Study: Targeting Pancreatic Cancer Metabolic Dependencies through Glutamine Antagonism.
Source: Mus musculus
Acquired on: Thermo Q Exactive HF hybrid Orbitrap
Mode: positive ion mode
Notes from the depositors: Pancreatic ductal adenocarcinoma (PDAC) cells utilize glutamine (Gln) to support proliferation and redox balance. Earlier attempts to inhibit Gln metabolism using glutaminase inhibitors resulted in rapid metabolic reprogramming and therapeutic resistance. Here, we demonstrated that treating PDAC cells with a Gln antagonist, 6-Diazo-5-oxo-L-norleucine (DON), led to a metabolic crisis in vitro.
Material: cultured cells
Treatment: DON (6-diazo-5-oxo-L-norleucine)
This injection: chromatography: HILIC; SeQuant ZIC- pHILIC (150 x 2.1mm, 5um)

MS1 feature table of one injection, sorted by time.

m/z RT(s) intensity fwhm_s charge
228.2316 620 3.9e4 85 -
204.0979 621 8.5e4 23 -
122.0201 621 7.4e4 9 -
163.0713 621 6.9e4 22 -
122.0427 621 5.6e4 11 -
185.0531 621 4.4e4 19 -
187.0712 621 4.2e4 15 -
227.0494 621 4.2e4 10 -
252.0486 621 3.8e4 14 -
186.0872 621 3.2e4 19 -
168.0767 623 6.5e4 17 -
142.0863 623 4.1e4 33 -
289.0480 624 3.4e4 39 -
171.1378 624 3.1e4 33 -
149.0233 625 2.1e5 52 -
228.1957 625 7.8e4 54 -
78.0815 625 5.8e4 12 -
90.0554 625 5.5e4 12 -
313.1746 625 3.7e4 29 -
217.1069 625 3.1e4 26 -
284.2941 625 3.0e4 54 -
205.1214 625 2.9e4 15 -
212.1507 627 1.6e5 18 -
221.0419 627 6.5e4 14 -
229.1178 627 3.9e4 30 -
362.1002 628 1.5e5 11 -
292.0349 628 9.5e4 10 -
69.0342 628 8.2e4 12 -
815.6969 628 5.8e4 33 -
211.4245 628 5.8e4 13 -
212.7684 628 5.1e4 22 -
294.0317 628 3.6e4 11 -
99.0444 628 3.5e4 21 -
160.0968 628 3.2e4 71 -
308.0445 628 3.2e4 14 -
233.0629 629 2.4e5 19 -
165.0756 629 1.3e5 14 -
263.0730 629 1.2e5 11 -
309.0411 629 1.2e5 18 -
111.0442 629 1.2e5 14 -
83.0497 629 9.9e4 12 -
226.1796 629 8.5e4 71 -
147.0650 629 8.0e4 14 -
122.0206 629 7.1e4 17 -
78.0821 629 5.4e4 11 -
257.1489 629 4.8e4 85 -
198.0549 629 3.9e4 17 -
247.1394 629 3.3e4 12 -
776.6418 629 3.0e4 39 -
387.0182 629 2.9e4 14 -
195.1224 629 2.9e4 46 -
129.0546 631 1.9e5 14 -
230.1130 631 1.1e5 14 -
239.1385 631 8.3e4 60 -
85.0290 631 5.8e4 17 -
194.0480 631 4.2e4 17 -
488.0950 631 4.1e4 10 -
286.0630 631 3.0e4 13 -
287.0591 632 1.4e5 9 -
304.0858 632 1.3e5 9 -
80.9484 632 1.2e5 26 -
332.0941 632 9.4e4 9 -
122.0001 632 5.6e4 10 -
251.0692 632 5.2e4 18 -
148.0603 632 3.9e4 11 -
251.0387 632 3.7e4 12 -
303.0892 632 3.5e4 9 -
380.1108 632 3.1e4 12 -
231.0975 632 3.1e4 19 -
308.0900 633 1.9e5 22 1
212.1511 633 1.9e5 20 1
212.2061 633 6.7e4 23 -
211.1550 633 5.6e4 26 -
228.1074 633 4.9e4 11 -
323.0897 633 4.8e4 12 -
82.9455 633 4.2e4 22 -
114.0551 633 4.2e4 20 -
201.0160 633 4.0e4 10 -
212.1307 633 3.3e4 14 -
212.0378 635 1.5e5 22 -
210.0976 635 7.7e4 15 -
333.0853 635 6.7e4 9 -
223.0810 636 8.2e4 16 -
193.0818 636 8.1e4 12 -
247.1284 636 6.5e4 16 -
114.0550 636 4.4e4 8 -
260.1709 636 4.3e4 18 -
313.9824 636 4.0e4 12 -
212.8284 636 3.6e4 21 -
176.9612 636 3.2e4 14 -
174.0871 636 3.2e4 26 -
391.9595 636 2.9e4 10 -
332.1457 638 7.8e4 15 -
213.0427 638 4.8e4 22 -
212.2084 638 4.1e4 12 -
191.1024 640 5.6e4 12 -
179.0403 642 9.4e4 9 -
340.0459 643 2.2e5 14 -
342.0433 643 1.1e5 9 -
285.0457 643 9.1e4 9 -
